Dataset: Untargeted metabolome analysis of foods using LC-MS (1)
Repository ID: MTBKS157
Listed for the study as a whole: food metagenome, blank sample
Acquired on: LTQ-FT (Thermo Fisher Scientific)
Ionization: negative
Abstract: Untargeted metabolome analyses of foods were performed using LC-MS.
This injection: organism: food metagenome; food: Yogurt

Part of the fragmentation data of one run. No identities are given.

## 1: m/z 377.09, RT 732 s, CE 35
143.0573:11 160.9998:100 178.9787:42 263.0327:7 340.4101:3 341.0750:8

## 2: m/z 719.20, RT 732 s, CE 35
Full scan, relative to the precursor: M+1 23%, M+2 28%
360.0395:4 375.9403:36 377.2628:100 582.4635:5 586.9763:13 682.3311:4 699.6349:5 701.3364:4

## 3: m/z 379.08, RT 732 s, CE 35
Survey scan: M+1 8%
112.9281:3 142.9703:7 160.9387:100 162.0140:17 162.9378:2 179.0002:40 180.0566:9 262.7607:9 263.8337:2 341.0165:6 342.0245:2 343.0458:3

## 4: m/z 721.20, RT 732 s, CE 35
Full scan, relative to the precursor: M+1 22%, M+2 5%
217.0893:57 255.2648:20 378.8873:100 438.9673:37 464.1279:37 557.3068:48 567.4370:39 598.3992:39 599.3773:27 684.4655:37 685.1996:19 703.1170:40

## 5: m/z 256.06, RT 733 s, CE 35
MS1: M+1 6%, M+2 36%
88.9359:3 100.8732:10 118.9748:70 142.0440:3 159.8414:12 202.1878:2 219.9281:100

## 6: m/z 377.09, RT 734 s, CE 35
143.0073:6 160.9479:100 179.0280:40 262.7709:8 280.8127:4 341.0262:10

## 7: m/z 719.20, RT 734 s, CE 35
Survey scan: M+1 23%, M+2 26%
300.2451:24 335.0756:8 374.2664:5 375.8169:11 377.1769:100 421.1110:3 485.4406:11 582.1284:4 618.9376:14 669.6133:17 682.8701:7 701.3974:4

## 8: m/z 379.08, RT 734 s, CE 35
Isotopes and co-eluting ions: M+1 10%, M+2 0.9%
142.9236:4 161.0192:100 161.9657:15 162.9884:3 179.0151:42 180.0526:9 181.0714:2 262.7587:4 280.9838:3 341.1650:5 342.2130:3

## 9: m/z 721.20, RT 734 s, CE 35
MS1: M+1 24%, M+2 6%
519.6263:38 601.6799:54 647.3369:64 683.2856:45 685.1038:100

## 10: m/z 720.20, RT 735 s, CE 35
336.9227:100 439.5204:23 480.3115:21 684.0433:13

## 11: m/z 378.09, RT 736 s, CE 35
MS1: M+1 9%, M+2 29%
112.9252:2 143.0273:5 160.9486:100 162.0275:4 179.0180:42 179.9392:2 262.8122:6 340.9517:8

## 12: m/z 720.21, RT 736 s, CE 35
232.9317:50 462.4325:35 492.3818:74 551.2317:100 597.6205:64

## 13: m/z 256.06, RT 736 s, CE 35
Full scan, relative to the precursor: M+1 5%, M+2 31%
88.9083:3 99.8591:2 100.9736:11 118.9980:81 159.8595:14 201.9781:8 219.9929:100 238.0738:3

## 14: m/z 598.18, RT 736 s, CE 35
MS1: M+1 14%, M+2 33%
214.0963:25 235.8770:3 256.0485:55 284.1921:7 284.9639:3 289.3480:8 323.2312:12 333.1057:14 341.3034:21 377.1741:79 379.2236:100 434.9265:5 439.2354:8 443.1459:6 447.9080:14 460.2136:8 461.1666:5 462.3112:29 499.2429:30 559.9926:10 580.2438:12

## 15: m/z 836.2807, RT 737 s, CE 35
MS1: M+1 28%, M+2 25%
332.1964:39 457.1252:44 467.1984:39 701.3217:100

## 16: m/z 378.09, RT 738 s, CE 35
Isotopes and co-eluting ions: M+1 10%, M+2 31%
143.0158:4 160.9183:100 162.0351:16 178.9684:42 180.0687:7 262.8430:6 263.8200:3 281.0866:4 340.9595:13 342.0654:3

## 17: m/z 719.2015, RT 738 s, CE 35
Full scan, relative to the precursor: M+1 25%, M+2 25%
403.2303:14 439.2015:33 503.2614:9 562.2391:100 586.6999:7 589.3159:10 598.1426:56 683.0646:7 683.9676:27 701.8829:28

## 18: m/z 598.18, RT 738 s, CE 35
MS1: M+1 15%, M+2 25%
217.2371:4 256.1514:54 289.0568:5 355.0778:20 357.2468:9 374.8138:21 377.2689:70 379.2059:100 396.9803:4 418.1581:13 435.8339:8 444.0714:14 453.0395:6 499.4088:14 500.2386:9 517.2747:13 538.0197:5 562.0082:29

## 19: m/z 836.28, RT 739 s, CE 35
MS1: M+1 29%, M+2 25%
332.3239:27 792.4078:100

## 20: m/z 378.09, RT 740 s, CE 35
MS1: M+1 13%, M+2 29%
142.9698:6 160.9788:100 162.0216:35 179.0126:37 180.0256:18 262.8152:6 263.7394:6 280.8406:2 281.8494:2 340.9413:6 342.1277:4

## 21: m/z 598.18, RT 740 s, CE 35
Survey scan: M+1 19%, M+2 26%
241.1700:33 243.2284:35 254.8081:37 256.1467:92 289.2859:18 377.2126:62 379.1595:100 428.1854:11 431.1340:18 453.0554:33 460.9694:21 462.4359:23 500.2066:27 516.5656:10 538.4111:20 562.0800:76 580.3916:25

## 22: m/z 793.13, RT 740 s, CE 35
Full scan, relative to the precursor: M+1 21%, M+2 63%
571.8980:100 774.6993:18

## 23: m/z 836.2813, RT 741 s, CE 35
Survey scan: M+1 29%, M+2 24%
289.9515:58 526.6926:13 817.4151:100

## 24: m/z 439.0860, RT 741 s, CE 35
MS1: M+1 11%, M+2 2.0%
142.9401:3 161.0109:100 179.0623:48 221.0212:2 259.0346:12 262.8827:2 277.1451:23 324.3658:5 341.0021:18 379.0801:42 421.2399:86

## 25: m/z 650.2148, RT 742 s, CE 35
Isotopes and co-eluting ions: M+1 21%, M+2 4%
289.0843:3 290.0920:3 308.1440:100 450.7917:2 533.7965:2 535.0771:9 536.1970:2 606.0152:5 613.8718:10 614.5137:4

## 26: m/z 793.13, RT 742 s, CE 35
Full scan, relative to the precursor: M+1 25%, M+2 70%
673.4002:100

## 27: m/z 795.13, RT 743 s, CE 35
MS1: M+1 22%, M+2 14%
290.3074:76 462.4703:58 512.9845:96 675.6241:100 697.1993:27 734.2083:30 735.3723:29 777.2751:37

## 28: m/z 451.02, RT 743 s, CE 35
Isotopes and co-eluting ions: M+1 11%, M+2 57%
179.1028:22 181.0528:45 223.2770:45 229.0561:31 236.2029:30 252.1652:27 258.0950:59 271.2169:30 302.2426:24 331.1850:33 332.8047:69 348.1679:81 366.1980:16 394.3542:34 412.8034:35 414.2243:100 415.1117:81 432.4352:63

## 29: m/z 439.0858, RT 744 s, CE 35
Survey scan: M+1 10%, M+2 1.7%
142.8607:2 161.0466:100 178.9995:31 258.9046:7 262.9251:3 277.0765:19 280.9224:5 322.9745:2 340.8509:7 347.1378:4 361.1803:2 379.1028:34 403.1124:3 421.2245:70

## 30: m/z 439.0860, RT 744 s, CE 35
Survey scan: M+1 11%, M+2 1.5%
142.9297:3 161.0309:100 178.8555:36 217.1410:2 230.9008:7 258.9712:4 262.2416:7 276.9781:8 305.1281:4 323.1171:3 341.0562:7 361.1893:4 379.1251:16 421.1935:73

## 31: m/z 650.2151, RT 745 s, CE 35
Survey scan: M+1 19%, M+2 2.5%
290.2229:4 306.7122:7 308.2109:100 391.0165:3 405.3380:3 511.2788:3 518.0916:2 529.7519:4 531.0473:2 553.9872:4 561.6024:2 611.7778:2 613.8810:17

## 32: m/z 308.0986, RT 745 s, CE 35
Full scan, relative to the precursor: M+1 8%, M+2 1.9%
99.9528:2 100.9031:7 118.9923:78 141.9305:3 170.0271:62 201.7769:6 219.2775:10 220.0706:50 290.1307:100

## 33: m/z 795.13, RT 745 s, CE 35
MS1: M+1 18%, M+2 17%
290.1016:25 462.1915:100 586.2137:6 588.2617:5 632.3585:17 674.4507:20 675.4191:4

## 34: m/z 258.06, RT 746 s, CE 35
88.8901:3 100.1104:3 100.9132:4 118.9440:75 145.0377:3 159.9025:9 201.8289:9 219.7950:100 221.9718:4

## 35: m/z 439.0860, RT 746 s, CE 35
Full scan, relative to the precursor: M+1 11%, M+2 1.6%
160.9877:100 178.9796:9 217.2366:26 218.0015:3 259.2174:5 263.0117:15 277.2470:16 341.0743:10 379.2185:30 421.0699:49

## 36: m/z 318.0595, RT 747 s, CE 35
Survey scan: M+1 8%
96.9370:100 197.8975:3 300.1017:13

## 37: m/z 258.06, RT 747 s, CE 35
99.9988:3 100.9473:7 118.9616:77 121.0541:2 159.8963:9 202.0277:6 219.8505:100 220.8594:4 221.8774:11

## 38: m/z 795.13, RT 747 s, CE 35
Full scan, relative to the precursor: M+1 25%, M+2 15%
290.1616:75 412.0291:19 448.4988:33 453.2869:24 462.3651:100 503.2775:7 534.4305:37 633.5184:4 674.2167:30 716.2376:5 735.5533:25 751.3448:6 777.4617:26

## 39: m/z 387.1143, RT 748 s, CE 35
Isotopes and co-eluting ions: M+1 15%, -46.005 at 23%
160.9878:84 179.0218:9 280.7512:4 323.0259:2 341.1233:100

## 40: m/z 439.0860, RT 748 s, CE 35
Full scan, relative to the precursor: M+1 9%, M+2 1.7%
130.9597:8 161.0433:98 179.0273:67 259.1875:17 276.9534:18 280.9769:7 323.2838:24 340.8087:19 379.0819:100 401.4046:5 403.2730:11 421.1816:83

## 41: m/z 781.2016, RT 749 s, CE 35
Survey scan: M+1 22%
379.3558:13 401.3972:2 406.3146:2 525.6589:5 537.3325:5 557.3069:7 582.3462:3 608.8306:4 610.3104:5 625.0894:3 626.3641:27 644.4121:5 652.5458:17 691.2809:5 707.4421:23 744.7675:8 762.6340:12 763.3652:100

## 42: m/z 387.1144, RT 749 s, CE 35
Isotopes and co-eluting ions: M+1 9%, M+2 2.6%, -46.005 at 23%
161.0559:68 178.9850:17 280.9504:3 340.9270:100

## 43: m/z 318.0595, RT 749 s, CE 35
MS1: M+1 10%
96.8899:100 300.1362:7

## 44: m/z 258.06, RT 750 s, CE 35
99.9278:6 100.8613:9 118.9647:95 145.1116:2 160.0104:11 201.8963:7 219.9294:100 221.9735:5 240.0849:5

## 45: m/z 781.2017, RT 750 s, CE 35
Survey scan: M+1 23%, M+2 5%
379.4666:3 557.5618:7 564.4761:9 581.5125:2 582.4722:4 598.1917:3 608.3591:15 624.9348:4 626.5930:19 644.5018:13 652.4868:16 707.4026:6 719.5284:5 763.5232:100

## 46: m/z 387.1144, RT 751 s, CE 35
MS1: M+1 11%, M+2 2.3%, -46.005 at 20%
161.0146:79 179.1251:14 262.8653:4 280.8383:3 341.0170:100

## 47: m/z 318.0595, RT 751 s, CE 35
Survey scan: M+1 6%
216.8655:23 219.9534:17 231.1010:25 246.1271:8 283.0763:11 287.2553:10 300.0422:100

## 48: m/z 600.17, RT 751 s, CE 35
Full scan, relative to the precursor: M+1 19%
290.1487:17 291.3138:3 308.1646:13 410.0455:9 459.4779:4 464.2917:5 485.1941:3 503.4113:3 504.4125:10 511.2512:30 512.7776:10 519.2560:20 520.3027:10 526.3786:3 537.2033:24 538.3173:15 539.9828:4 554.2613:6 563.3427:8 564.1531:8 581.2216:100 582.2418:22

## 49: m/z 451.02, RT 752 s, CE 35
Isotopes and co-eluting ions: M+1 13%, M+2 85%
197.1008:14 331.2755:6 353.1357:34 377.1299:100 391.0368:18 396.7825:13 414.3350:6 415.3800:35

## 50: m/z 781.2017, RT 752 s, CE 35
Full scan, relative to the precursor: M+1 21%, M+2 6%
392.2501:2 450.1563:3 499.5058:8 504.9404:3 513.5101:3 539.2318:4 557.4338:22 564.5217:7 582.5739:3 598.6100:2 599.3726:4 608.4188:9 626.3320:17 644.5014:10 652.3974:17 707.2777:11 719.2635:3 721.2010:2 763.4631:100

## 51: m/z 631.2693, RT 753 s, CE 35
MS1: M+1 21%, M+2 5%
254.2137:2 255.2563:3 272.2160:7 312.1937:2 383.2151:5 396.3954:3 401.2658:9 440.2565:20 458.3685:58 466.2672:7 484.2766:3 485.3729:2 502.2870:100 569.3980:5 570.3378:2 587.3651:53 613.3720:29 614.4445:19

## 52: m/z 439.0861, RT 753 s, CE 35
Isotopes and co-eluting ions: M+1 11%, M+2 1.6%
161.0033:100 178.9886:43 258.7624:6 277.0826:24 281.2195:3 319.0094:3 323.1781:4 340.9871:8 342.0821:2 365.1204:3 379.0813:43 394.1614:10 403.3261:4 420.0805:2 421.2547:83

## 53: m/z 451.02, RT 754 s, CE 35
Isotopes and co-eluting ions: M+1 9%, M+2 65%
269.9996:9 309.3480:14 330.9852:27 349.3461:73 370.0685:13 377.2627:92 382.4301:11 405.3913:9 406.3209:31 413.0504:46 414.1493:48 415.4530:43 432.1077:100

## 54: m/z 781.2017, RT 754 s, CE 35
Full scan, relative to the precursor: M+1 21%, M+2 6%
357.2190:5 379.0798:3 479.5243:2 494.2333:3 497.3914:7 557.5173:4 558.3763:5 563.3238:4 565.2841:3 581.5242:3 593.4089:4 604.1999:4 608.4225:5 609.4883:4 626.4842:15 627.5425:10 644.4197:13 652.3574:22 653.4493:7 708.1772:11 763.4025:100 764.4688:30

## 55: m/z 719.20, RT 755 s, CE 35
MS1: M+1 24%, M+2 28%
214.1923:5 300.2227:2 301.2096:3 340.7527:7 374.8776:3 375.9841:10 377.2172:100 436.2772:14 460.7695:3 461.5109:5 473.9352:7 548.2130:14 581.1203:2 583.2991:4 620.4522:22 621.1934:10 634.3915:2 644.8943:2 658.2762:6 672.9970:17 683.2772:3 700.5960:4

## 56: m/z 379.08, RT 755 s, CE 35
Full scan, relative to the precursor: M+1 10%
113.1036:2 143.0614:6 160.9465:100 162.0376:21 178.9227:39 180.0351:8 262.2366:3 262.9232:8 280.9191:5 323.0146:3 341.0777:10 342.1264:5 342.9191:2

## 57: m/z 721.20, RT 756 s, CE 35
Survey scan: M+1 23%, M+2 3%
216.8100:12 230.8617:14 240.8457:6 378.2438:13 379.0665:84 450.9734:10 479.3928:6 550.5692:10 559.1661:44 583.2644:21 585.3976:30 621.8939:45 623.5192:21 647.4254:31 660.2413:11 663.7686:21 676.9395:9 682.9635:19 685.3676:100 703.4970:15

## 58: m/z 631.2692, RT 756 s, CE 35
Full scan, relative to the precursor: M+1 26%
255.2120:3 272.1028:8 312.1552:3 383.2264:4 396.2595:3 401.3540:13 440.2484:24 458.3371:63 466.3318:7 484.3031:3 502.2836:100 569.2990:4 570.4030:3 587.3085:57 613.3120:31 614.4001:22

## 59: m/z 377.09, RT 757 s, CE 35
143.0991:5 160.9989:100 178.9517:49 262.8617:8 280.9760:5 340.9061:5

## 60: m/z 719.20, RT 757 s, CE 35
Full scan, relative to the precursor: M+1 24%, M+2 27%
300.0854:5 300.7108:5 303.3607:3 340.3955:2 341.3677:3 375.9703:14 377.2450:100 435.8417:3 461.1408:2 527.2638:5 552.2632:5 561.1354:2 581.9476:6 617.1464:3 620.6074:28 621.5678:3 645.3019:9 672.2275:5 682.0585:7 683.1094:3

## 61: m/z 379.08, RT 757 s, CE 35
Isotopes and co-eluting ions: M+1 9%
113.0841:3 142.8996:5 160.9393:100 162.0143:13 162.8551:3 178.9133:46 180.0446:4 262.1560:2 262.8259:5 280.9743:4 323.0635:6 341.0318:9 343.0074:3

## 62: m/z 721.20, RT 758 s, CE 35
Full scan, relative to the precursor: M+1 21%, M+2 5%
231.0481:3 377.2747:6 378.9813:100 477.1981:5 500.0109:4 574.3163:4 585.4249:3 599.9136:10 614.3169:4 622.4590:17 629.2287:3 637.0690:4 647.3618:12 661.0186:7 674.8908:11 685.2582:60 702.8992:4 703.5115:7

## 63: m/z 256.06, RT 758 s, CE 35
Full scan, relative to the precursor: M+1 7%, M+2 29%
88.9146:3 118.9062:69 153.0049:4 159.8775:10 201.9718:7 219.8232:100
